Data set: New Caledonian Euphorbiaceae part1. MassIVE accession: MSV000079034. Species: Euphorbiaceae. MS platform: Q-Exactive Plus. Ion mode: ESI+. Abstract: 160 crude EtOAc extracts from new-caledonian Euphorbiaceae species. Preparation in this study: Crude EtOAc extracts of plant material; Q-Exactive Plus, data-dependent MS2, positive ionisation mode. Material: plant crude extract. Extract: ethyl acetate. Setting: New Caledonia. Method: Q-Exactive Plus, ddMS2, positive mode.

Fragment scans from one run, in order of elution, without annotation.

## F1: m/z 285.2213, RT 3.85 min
267.2101 100%
285.2208 98%
159.1166 84%
131.0854 82%
145.1010 63%
243.1738 61%
157.1011 60%
211.1479 56%
133.1011 55%
121.0648 53%
119.0856 50%
95.0858 49%
107.0858 49%
197.1322 48%
171.1167 46%
213.1636 43%
147.1167 42%
93.0702 40%
105.0700 38%
81.0703 36%
225.1635 34%
109.1014 34%

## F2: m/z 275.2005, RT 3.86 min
133.1010 100%
147.1166 45%
275.1999 36%
95.0858 32%
119.0856 31%
107.0857 29%
109.1013 28%
159.1167 28%
215.1790 27%
105.0700 27%
121.1011 23%
81.0703 20%
145.1009 19%
93.0702 19%
173.1326 15%
91.0545 13%
161.1320 13%
131.0855 11%
149.0958 11%
219.1379 11%
239.1789 10%
69.0705 10%

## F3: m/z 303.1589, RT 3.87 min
243.1376 100%
271.1324 52%
201.1272 37%
159.0803 35%
229.1219 28%
215.1427 19%
303.1591 16%
95.0858 15%
173.0959 15%
69.0704 11%
244.1410 10%
157.1009 9%
225.1274 9%
173.1322 9%
187.0754 9%
257.1536 8%
197.1322 8%
171.1166 7%
131.0855 7%
159.1165 7%
107.0858 6%
121.0647 6%

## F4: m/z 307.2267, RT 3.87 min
95.0858 100%
109.1013 80%
81.0703 78%
107.0857 71%
125.0960 65%
111.0806 63%
271.2055 62%
83.0860 60%
121.1012 57%
119.0856 50%
147.1167 50%
133.1010 47%
123.1168 46%
289.2161 45%
187.1479 43%
149.1324 40%
175.1480 40%
161.1323 40%
199.1478 38%
135.1168 38%
93.0702 38%
173.1323 37%

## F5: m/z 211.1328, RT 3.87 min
81.0339 100%
83.0496 47%
83.0860 38%
95.0495 36%
81.0703 31%
91.0546 26%
105.0701 23%
79.0547 23%
119.0856 22%
157.1011 21%
67.0548 21%
55.0549 20%
193.1220 19%
93.0702 19%
147.1167 18%
175.1116 17%
133.1011 16%
131.0854 16%
97.1015 14%
95.0859 12%
129.0699 12%
107.0857 11%

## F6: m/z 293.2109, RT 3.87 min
95.0495 100%
293.2107 72%
163.1116 38%
81.0704 30%
95.0858 28%
149.0960 24%
55.0549 24%
67.0548 24%
107.0858 23%
93.0702 21%
83.0860 20%
145.1010 19%
79.0547 18%
275.2003 16%
119.0857 16%
121.1012 16%
97.1015 14%
133.1011 13%
69.0705 13%
109.1014 13%
165.1271 13%
105.0701 13%

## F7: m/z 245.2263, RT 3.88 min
149.1323 100%
163.1479 96%
245.2261 66%
97.1015 46%
95.0858 46%
189.1636 46%
175.1479 40%
81.0703 38%
107.0857 34%
135.1167 33%
121.1012 33%
109.1014 32%
123.1169 25%
161.1322 20%
69.0704 18%
93.0701 17%
83.0860 14%
55.0549 12%
133.1010 12%
147.1166 12%
150.1357 9%
137.1324 9%

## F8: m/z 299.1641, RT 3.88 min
299.1647 100%
121.0648 77%
161.0960 38%
163.0752 29%
147.0801 28%
135.0803 27%
149.0959 22%
255.1741 21%
185.0960 20%
253.1581 19%
257.1535 18%
239.1430 18%
281.1539 17%
173.0963 17%
211.1114 14%
123.1169 14%
203.1064 14%
99.0443 13%
229.1212 13%
159.0804 12%
97.0649 12%
199.1120 11%

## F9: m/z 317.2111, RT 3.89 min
163.0752 100%
271.1689 44%
177.0909 36%
317.2105 34%
135.0806 30%
95.0859 25%
107.0858 22%
109.1014 19%
217.1216 19%
119.0854 18%
175.1120 17%
121.1012 16%
123.1166 16%
299.1996 15%
201.0919 14%
161.0960 14%
159.1168 14%
133.1012 13%
257.1902 13%
93.0702 12%
145.1013 12%
173.0963 11%

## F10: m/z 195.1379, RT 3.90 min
81.0703 100%
93.0702 69%
81.0339 61%
135.1167 57%
67.0548 54%
95.0858 45%
133.1011 39%
79.0547 36%
107.0857 30%
195.1375 30%
91.0546 29%
149.1322 28%
83.0495 26%
159.1167 25%
121.0648 23%
97.0651 20%
117.0700 20%
177.1271 20%
131.0855 17%
121.1011 16%
69.0704 15%
105.0701 14%

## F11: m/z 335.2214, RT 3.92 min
119.0857 100%
165.0909 97%
107.0858 73%
133.1012 57%
121.1013 42%
105.0703 41%
109.1014 40%
93.0703 36%
335.2191 29%
179.1064 27%
145.1011 26%
135.0802 25%
147.0803 24%
131.0856 23%
257.1897 23%
239.1799 23%
159.1169 23%
161.0960 23%
183.1169 22%
81.0704 22%
147.1169 22%
177.0907 22%

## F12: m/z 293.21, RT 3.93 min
95.0494 100%
293.2105 83%
151.1116 65%
81.0703 40%
163.1115 40%
95.0858 33%
149.0957 30%
67.0547 29%
93.0701 28%
55.0549 26%
107.0857 24%
71.0861 23%
109.1013 22%
83.0860 21%
64.0629 20%
69.0703 19%
119.0856 19%
105.0701 18%
275.2006 17%
99.0806 17%
133.1009 16%
79.0546 16%

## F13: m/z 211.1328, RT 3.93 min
81.0339 100%
83.0496 43%
83.0860 40%
95.0495 34%
81.0703 32%
91.0546 24%
67.0548 24%
119.0856 23%
55.0549 23%
79.0547 22%
193.1221 21%
105.0701 20%
93.0702 18%
147.1167 18%
95.0858 18%
157.1009 16%
175.1117 15%
133.1012 15%
97.1014 15%
69.0705 12%
107.0858 12%
131.0854 12%

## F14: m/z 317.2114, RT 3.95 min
173.0962 100%
257.1532 85%
95.0859 84%
243.1383 70%
107.0858 65%
201.1273 63%
221.0804 62%
159.0802 58%
119.0858 56%
215.1424 56%
215.1061 56%
201.0907 55%
285.1480 53%
121.1012 52%
135.0802 48%
145.1013 45%
317.2102 42%
121.0646 42%
177.0900 41%
163.0755 39%
197.1324 39%
81.0702 38%

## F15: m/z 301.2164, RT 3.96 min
137.0961 100%
267.1742 65%
197.0961 44%
107.0859 37%
95.0859 34%
119.0856 33%
163.1117 30%
109.1015 29%
121.1014 28%
301.2160 28%
159.1168 27%
157.1012 26%
213.1272 26%
133.1013 26%
145.1013 26%
173.0960 25%
161.0964 22%
268.1773 22%
185.0961 22%
111.0806 20%
93.0703 20%
105.0701 20%

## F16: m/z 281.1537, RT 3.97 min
281.1534 100%
121.0649 24%
145.1011 7%
211.1115 6%
239.1061 6%
225.1269 5%
253.1587 4%
95.0858 4%
197.0963 4%
173.0962 3%
239.1427 3%
159.0802 3%
238.0986 3%
147.0807 3%
187.1117 3%
248.1183 3%
263.1430 2%
81.0702 2%
119.0857 2%
199.1117 2%
135.0804 2%
225.0905 2%

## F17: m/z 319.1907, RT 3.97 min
109.1014 100%
107.0857 99%
95.0859 98%
121.1013 98%
119.0856 90%
93.0703 89%
231.1738 65%
81.0703 65%
163.1113 60%
173.1325 59%
157.1010 59%
147.1168 55%
171.1169 54%
133.1014 53%
159.1168 48%
135.1168 48%
67.0548 48%
69.0706 47%
83.0860 47%
145.1012 44%
105.0701 44%
189.1639 43%

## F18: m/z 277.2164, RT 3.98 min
93.0702 100%
107.0858 75%
121.1013 73%
81.0703 66%
95.0859 64%
233.1170 64%
135.1168 64%
79.0547 58%
277.2155 52%
149.1325 51%
67.0548 47%
109.1015 46%
151.0389 41%
69.0704 37%
119.0856 36%
133.1011 36%
147.1166 31%
105.0700 26%
91.0546 25%
55.0549 22%
83.0859 18%
145.1012 18%

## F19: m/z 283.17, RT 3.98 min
283.1692 100%
121.0649 44%
149.0961 7%
107.0858 5%
241.1219 5%
171.0803 4%
199.1116 4%
185.0960 4%
157.1010 3%
119.0856 3%
133.1012 3%
143.0857 3%
241.1584 3%
175.1120 2%
121.1011 2%
122.0680 2%
95.0859 2%
131.0857 2%
197.0963 2%
161.0964 2%
93.0701 2%
123.0805 2%

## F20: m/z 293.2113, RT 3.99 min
151.1115 100%
293.2107 59%
95.0495 38%
95.0858 37%
71.0860 25%
81.0703 24%
67.0548 22%
109.1013 18%
107.0857 17%
177.1274 17%
165.1275 16%
93.0702 16%
119.0858 16%
99.0807 15%
133.1012 14%
69.0705 14%
275.2000 13%
137.0960 12%
79.0547 12%
83.0861 12%
55.0549 11%
163.1113 11%

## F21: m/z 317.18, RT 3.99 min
215.1425 100%
173.0960 90%
243.1379 77%
257.1535 72%
299.2006 69%
271.2045 66%
95.0858 64%
159.0804 63%
107.0859 61%
197.1327 50%
145.1008 49%
201.0912 49%
119.0854 49%
201.1280 46%
257.1883 46%
135.0802 43%
149.0957 42%
81.0703 41%
253.1956 41%
175.1116 40%
121.1012 40%
123.1168 40%

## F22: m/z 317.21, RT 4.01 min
317.2100 100%
187.1482 33%
119.0857 32%
271.2052 28%
299.2013 26%
95.0859 25%
185.1324 23%
107.0858 22%
215.1429 22%
121.1012 20%
163.0750 20%
145.1012 18%
133.1013 18%
135.0803 17%
253.1952 17%
159.1164 16%
81.0704 16%
123.1168 16%
287.2005 15%
149.0961 15%
135.1167 15%
109.1013 14%

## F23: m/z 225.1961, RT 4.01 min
225.1960 100%
100.1124 77%
143.1178 18%
83.0860 12%
61.0403 9%
183.1169 3%
55.0549 3%

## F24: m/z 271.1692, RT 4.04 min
271.1684 100%
243.1377 35%
173.1325 6%
244.1410 4%
185.0963 3%
201.1270 3%
109.1013 3%
121.1015 2%
131.0853 2%
69.0705 2%
107.0857 2%
95.0856 2%
173.0955 2%
187.1113 2%
253.1575 2%
159.0802 2%
145.1008 2%
183.1164 2%
119.0856 2%
133.1006 2%
147.0802 2%
157.1008 2%

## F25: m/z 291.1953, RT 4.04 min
119.0857 100%
135.0804 98%
81.0704 89%
147.0803 73%
145.1011 73%
107.0857 62%
131.0855 56%
109.0650 53%
93.0702 52%
79.0547 51%
273.1847 48%
67.0548 46%
95.0859 45%
105.0702 45%
291.1947 42%
117.0701 40%
121.1014 40%
97.1015 40%
55.0549 39%
91.0546 39%
161.0962 36%
121.0649 36%

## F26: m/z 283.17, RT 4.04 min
283.1692 100%
121.0649 43%
149.0960 6%
107.0858 5%
171.0802 5%
241.1584 4%
199.1119 4%
185.0961 4%
241.1221 4%
95.0857 4%
119.0853 4%
93.0701 3%
133.1013 3%
161.0961 3%
145.1008 3%
81.0704 3%
175.1116 3%
131.0855 3%
121.1012 3%
159.1168 3%
197.0966 2%
135.0802 2%

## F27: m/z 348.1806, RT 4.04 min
215.1428 100%
129.0698 57%
197.1321 44%
119.0855 38%
199.1114 34%
257.1532 27%
229.1587 21%
143.0855 21%
286.1562 20%
227.1426 19%
242.1666 19%
225.1270 18%
171.1169 18%
217.1589 17%
157.1012 15%
155.0852 15%
95.0859 14%
171.0805 14%
240.1508 13%
135.0802 13%
163.0748 12%
187.1476 12%

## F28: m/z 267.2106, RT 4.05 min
267.2105 100%
197.1325 37%
211.1479 34%
183.1167 28%
171.1167 27%
225.1635 25%
157.1012 21%
131.0856 18%
169.1010 17%
185.1326 16%
159.1167 15%
199.1479 14%
145.1009 13%
81.0703 13%
95.0858 13%
173.1325 11%
143.0854 11%
119.0857 10%
107.0858 9%
105.0701 9%
93.0703 8%
55.0548 8%

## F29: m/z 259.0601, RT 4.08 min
259.0599 100%
244.0365 58%
245.0399 6%

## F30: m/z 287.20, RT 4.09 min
145.1012 100%
147.1169 95%
227.1794 85%
107.0858 83%
185.1325 83%
119.0858 82%
133.1012 77%
159.1167 70%
131.0856 66%
171.1167 64%
105.0702 64%
121.1014 63%
157.1013 56%
95.0860 51%
93.0703 42%
81.0703 42%
143.0855 39%
173.1326 39%
161.1324 38%
199.1482 38%
109.1015 37%
69.0705 29%

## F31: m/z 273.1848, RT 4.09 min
131.0855 100%
273.1853 41%
213.1633 30%
255.1742 25%
145.1010 20%
171.1166 19%
119.0856 19%
157.1011 19%
205.1223 17%
159.1168 16%
107.0859 14%
95.0858 14%
231.1738 13%
133.1011 13%
227.1792 13%
121.1011 13%
185.1320 12%
109.1015 11%
173.1324 11%
81.0704 10%
69.0705 10%
237.1633 8%

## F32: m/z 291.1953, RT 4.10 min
131.0853 100%
109.1013 83%
107.0858 62%
119.0856 61%
95.0858 58%
273.1838 55%
135.0802 54%
133.1011 52%
81.0702 50%
57.0341 49%
121.1011 48%
157.1009 46%
93.0702 44%
67.0548 44%
145.1008 43%
149.0960 43%
171.1164 41%
161.0960 40%
255.1736 39%
213.1630 38%
159.1167 37%
147.0803 37%

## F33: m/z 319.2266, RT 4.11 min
137.0596 100%
93.0701 47%
121.1012 30%
283.2050 29%
177.0907 29%
133.1010 28%
107.0856 28%
119.0857 26%
95.0858 26%
213.1634 25%
131.0852 25%
109.1014 25%
203.1062 24%
171.1167 24%
245.1166 23%
185.1327 23%
69.0705 22%
159.1167 21%
145.1004 19%
147.1169 18%
149.0954 18%
157.1012 18%

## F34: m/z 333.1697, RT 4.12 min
201.0908 100%
259.1326 76%
231.1375 42%
213.1275 39%
241.1218 37%
159.0802 33%
199.1119 32%
173.0961 29%
157.1006 25%
109.0648 25%
187.1120 24%
215.1068 23%
95.0858 23%
171.1168 22%
301.1771 21%
133.1011 19%
255.1376 18%
203.1060 18%
81.0702 17%
195.1169 16%
291.1588 16%
123.0803 15%

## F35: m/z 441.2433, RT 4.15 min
381.2242 100%
441.2468 35%
153.0544 30%
151.0388 29%
382.2277 13%
139.0387 11%
213.1637 4%
145.1007 4%

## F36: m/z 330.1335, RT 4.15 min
300.0863 100%
315.1096 12%
301.0896 11%
330.1334 11%

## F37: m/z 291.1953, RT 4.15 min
119.0857 100%
147.0803 93%
81.0703 75%
79.0548 54%
145.1011 50%
107.0857 49%
95.0859 49%
97.1015 48%
67.0548 46%
93.0702 45%
273.1846 45%
131.0856 42%
91.0545 40%
55.0549 40%
125.0962 37%
64.0307 37%
291.1944 32%
105.0701 32%
83.0860 29%
123.0807 29%
117.0701 28%
109.1016 28%

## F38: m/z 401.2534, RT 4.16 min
121.1012 100%
93.0702 63%
107.0857 55%
133.1012 46%
135.1167 44%
81.0703 43%
249.1847 40%
137.0960 40%
147.1167 39%
95.0858 36%
67.0548 33%
79.0547 30%
119.0856 28%
83.0860 28%
91.0545 27%
151.1116 26%
213.1638 25%
149.0961 22%
131.0853 22%
109.1014 19%
69.0704 19%
231.1740 18%

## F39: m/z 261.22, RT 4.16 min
243.2105 100%
261.2210 69%
123.0805 53%
95.0859 51%
109.1014 42%
111.0806 42%
81.0703 38%
189.1636 37%
173.1324 34%
187.1480 31%
121.1012 31%
107.0857 28%
135.1167 28%
147.1167 27%
133.1011 27%
119.0856 26%
149.1324 23%
161.1322 21%
159.1166 21%
123.1168 19%
93.0702 16%
83.0859 16%

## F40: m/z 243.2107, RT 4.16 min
243.2105 100%
173.1323 49%
187.1480 42%
159.1167 25%
95.0858 24%
145.1011 23%
119.0856 22%
147.1167 19%
131.0854 17%
121.1012 16%
81.0704 16%
133.1011 16%
135.1168 15%
107.0857 15%
161.1324 14%
109.1014 14%
105.0701 14%
201.1635 13%
149.1324 11%
93.0703 7%
215.1796 6%
69.0704 6%

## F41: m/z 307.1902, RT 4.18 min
173.0959 100%
161.0958 48%
191.1065 43%
133.1011 42%
233.1167 40%
64.0156 31%
69.0703 29%
171.1163 26%
99.0443 26%
95.0860 26%
119.0854 25%
215.1069 25%
95.0495 25%
81.0704 25%
215.1420 23%
187.1112 22%
123.0804 21%
107.0856 20%
145.1012 19%
121.1013 19%
163.1116 19%
137.0961 18%

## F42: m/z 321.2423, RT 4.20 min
133.1010 100%
95.0858 99%
121.1014 96%
107.0858 90%
159.1167 82%
109.1015 79%
173.1321 76%
119.0856 76%
147.1169 72%
81.0704 69%
267.2098 68%
215.1790 67%
145.1013 59%
93.0703 57%
213.1635 56%
111.0808 55%
185.1330 52%
135.1172 48%
285.2199 48%
105.0700 47%
157.1013 46%
187.1482 43%

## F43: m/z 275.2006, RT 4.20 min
275.2002 100%
133.1011 73%
147.1167 68%
107.0858 67%
119.0856 66%
177.1272 60%
159.1167 57%
105.0701 54%
95.0859 53%
109.1014 45%
145.1009 43%
121.1012 42%
215.1792 32%
93.0702 32%
173.1323 30%
135.1167 29%
81.0704 29%
149.0961 29%
69.0704 28%
131.0855 27%
257.1897 26%
161.1323 26%

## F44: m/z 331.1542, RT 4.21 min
289.1431 100%
119.0857 91%
143.0855 78%
147.0804 63%
157.0649 62%
171.0803 59%
299.1638 52%
191.0701 49%
121.0648 45%
133.1013 44%
95.0858 44%
285.1485 43%
107.0858 41%
163.0754 40%
159.0803 40%
145.0647 38%
137.0595 36%
157.1012 36%
105.0702 35%
253.1587 33%
93.0703 33%
185.0963 33%

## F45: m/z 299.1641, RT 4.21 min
299.1640 100%
255.1739 24%
253.1584 15%
185.0959 6%
225.1637 6%
157.1012 4%
95.0859 4%
131.0854 3%
256.1776 3%
213.1275 3%
171.1165 3%
119.0858 3%
147.0802 3%
199.1115 3%
159.1168 2%
145.1008 2%
197.0957 2%
254.1618 2%
155.0855 2%
173.0960 2%
267.1743 2%
211.1114 2%

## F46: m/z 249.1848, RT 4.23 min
119.0856 100%
73.0289 87%
175.1479 53%
187.1479 38%
177.1637 16%
201.1636 15%
147.1167 14%
249.1848 12%
57.0341 12%
161.1323 11%
75.0445 11%
145.1010 10%
81.0703 10%
95.0858 10%
207.1367 9%
231.1742 8%
121.1011 8%
105.0702 8%
107.0856 7%
221.1533 7%
133.1012 7%
120.0889 7%

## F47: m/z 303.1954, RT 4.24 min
121.1012 100%
95.0858 97%
107.0857 95%
109.1014 90%
133.1011 90%
119.0856 86%
135.1167 80%
285.2208 74%
147.1166 71%
159.1166 67%
145.1010 64%
81.0703 64%
93.0702 64%
105.0701 57%
173.1324 54%
161.1322 51%
243.2103 49%
123.1169 47%
267.2109 44%
157.1011 42%
177.1271 41%
187.1479 41%

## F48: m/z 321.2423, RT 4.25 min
95.0858 100%
109.1013 92%
121.1012 72%
147.1166 60%
133.1010 57%
107.0857 56%
135.1167 48%
119.0856 45%
81.0703 43%
123.1168 40%
243.2105 40%
93.0701 37%
285.2209 35%
151.1116 35%
159.1165 34%
161.1324 32%
145.1009 31%
105.0700 30%
273.2208 27%
173.1319 26%
99.0808 25%
149.1324 22%

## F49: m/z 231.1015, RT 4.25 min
171.0802 100%
199.0752 67%
153.0696 25%
184.0517 21%
231.1011 14%
215.0700 12%
187.1477 12%
172.0836 10%
216.0767 9%
200.0786 8%
145.1011 6%
143.0854 5%
171.1150 5%
187.0751 5%
185.1328 4%

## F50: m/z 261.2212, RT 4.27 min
95.0859 100%
81.0704 83%
109.1014 73%
121.1013 72%
107.0857 67%
135.1168 59%
243.2106 52%
189.1637 50%
123.1169 49%
173.1325 45%
93.0703 44%
133.1011 39%
119.0857 38%
147.1167 37%
261.2212 36%
161.1324 33%
149.1324 32%
159.1166 25%
105.0701 25%
187.1479 19%
56.9655 18%
67.0549 18%

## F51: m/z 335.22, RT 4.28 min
335.2188 100%
107.0856 12%
95.0857 12%
109.1014 10%
93.0702 8%
105.0701 8%
119.0857 5%
317.2069 5%
171.1163 5%
121.0647 4%
147.1176 4%
145.1012 4%
121.1011 4%
133.1014 4%
67.0546 3%
161.1323 3%
83.0859 3%
81.0703 3%
147.0799 3%
123.0807 3%
131.0854 3%
135.0810 3%

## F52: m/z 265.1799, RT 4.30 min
69.0341 100%
205.1585 93%
121.1013 63%
177.1273 48%
81.0703 46%
187.1480 34%
109.1014 33%
265.1789 32%
95.0859 30%
147.1168 29%
135.0804 26%
177.1634 25%
107.0858 25%
233.1534 24%
163.1478 22%
93.0702 21%
159.1168 16%
111.0806 12%
123.0806 12%
149.0959 11%
161.1322 11%
175.1117 11%

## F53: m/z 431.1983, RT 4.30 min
220.0868 100%
431.1978 89%
313.1444 52%
237.1132 24%
195.0917 11%
221.0901 10%
314.1482 7%

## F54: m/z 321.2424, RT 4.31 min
273.2209 100%
109.1014 88%
95.0858 68%
121.1012 60%
285.2210 59%
165.1273 58%
147.1166 54%
107.0856 51%
123.1169 43%
159.1167 41%
133.1012 41%
119.0855 39%
135.1169 36%
93.0703 34%
81.0705 32%
145.1009 31%
151.1118 31%
243.2107 28%
161.1324 24%
173.1324 22%
105.0702 21%
321.2404 21%

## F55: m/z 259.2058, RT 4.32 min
259.2057 100%
215.1793 90%
95.0860 82%
241.1949 81%
121.1013 72%
107.0858 67%
119.0857 62%
173.1327 61%
145.1012 61%
109.1014 61%
217.1948 61%
161.1323 53%
159.1169 51%
81.0704 48%
133.1012 47%
171.1170 42%
135.1169 41%
199.1485 41%
185.1327 38%
97.1015 37%
201.1640 37%
105.0702 36%

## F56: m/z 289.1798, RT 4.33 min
289.1796 100%
163.1479 54%
159.0803 28%
95.0859 23%
149.1323 22%
57.0342 19%
107.0858 19%
81.0704 19%
109.1014 18%
119.0856 17%
271.1693 13%
93.0702 13%
123.1168 13%
121.1013 13%
67.0548 12%
135.0803 10%
105.0701 10%
55.0549 9%
135.1168 9%
69.0704 8%
79.0548 8%
147.0803 8%

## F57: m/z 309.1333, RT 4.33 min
223.0599 100%
235.0599 23%
69.0705 21%
225.0392 12%
181.0494 12%
224.0634 7%
207.0649 6%
273.1123 6%
291.1220 5%
255.1014 4%
249.0759 4%

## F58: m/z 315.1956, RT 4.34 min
165.1273 100%
163.0753 86%
189.0909 32%
121.1012 15%
229.1223 14%
123.1170 14%
135.0804 12%
147.0802 11%
300.0628 9%
297.1841 8%
315.1947 8%
161.0961 7%
177.0913 6%
166.1306 6%
95.0859 6%
107.0856 6%
175.0754 5%
81.0703 5%
145.0647 5%
123.0802 5%
164.0786 5%
171.0799 4%

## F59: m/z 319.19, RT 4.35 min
245.1535 100%
203.1066 55%
287.1639 41%
277.1797 39%
217.1223 37%
227.1428 37%
157.1012 36%
185.0962 36%
229.1222 34%
187.0752 29%
159.0805 29%
201.1275 29%
259.1688 29%
161.0962 28%
276.1360 27%
159.1166 26%
199.1483 25%
189.0909 25%
199.1117 24%
185.1321 23%
95.0859 22%
241.1586 21%

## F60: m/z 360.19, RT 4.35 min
360.1861 100%
315.1929 62%
316.1962 27%
291.1200 13%
229.1206 7%
292.1236 4%
272.1366 4%

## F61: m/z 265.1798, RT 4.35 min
69.0341 100%
205.1586 89%
121.1013 66%
177.1273 47%
81.0703 41%
187.1480 31%
265.1791 31%
109.1014 30%
147.1167 29%
95.0858 27%
177.1634 25%
135.0804 25%
233.1535 24%
93.0702 21%
107.0858 21%
163.1480 20%
159.1166 15%
123.0805 11%
149.0962 11%
111.0804 11%
145.1011 10%
175.1116 10%

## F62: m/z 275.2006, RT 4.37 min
121.1013 100%
159.1167 79%
229.1949 44%
109.1014 44%
275.2004 43%
205.1222 38%
107.0857 33%
119.0857 31%
147.1167 30%
95.0859 30%
135.1168 30%
83.0860 28%
105.0701 28%
173.1324 28%
133.1011 27%
145.1011 20%
161.1323 18%
257.1898 18%
69.0705 18%
93.0702 17%
81.0704 17%
123.1168 13%

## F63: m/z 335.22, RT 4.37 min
165.0910 100%
119.0857 96%
107.0858 93%
121.1012 70%
133.1014 66%
105.0702 60%
335.2198 59%
93.0703 55%
109.1014 55%
199.1485 50%
159.1168 45%
95.0860 41%
157.1011 41%
131.0857 38%
145.1011 36%
81.0704 36%
171.1165 35%
135.1167 34%
257.1890 34%
299.2006 34%
215.1436 32%
179.1060 31%
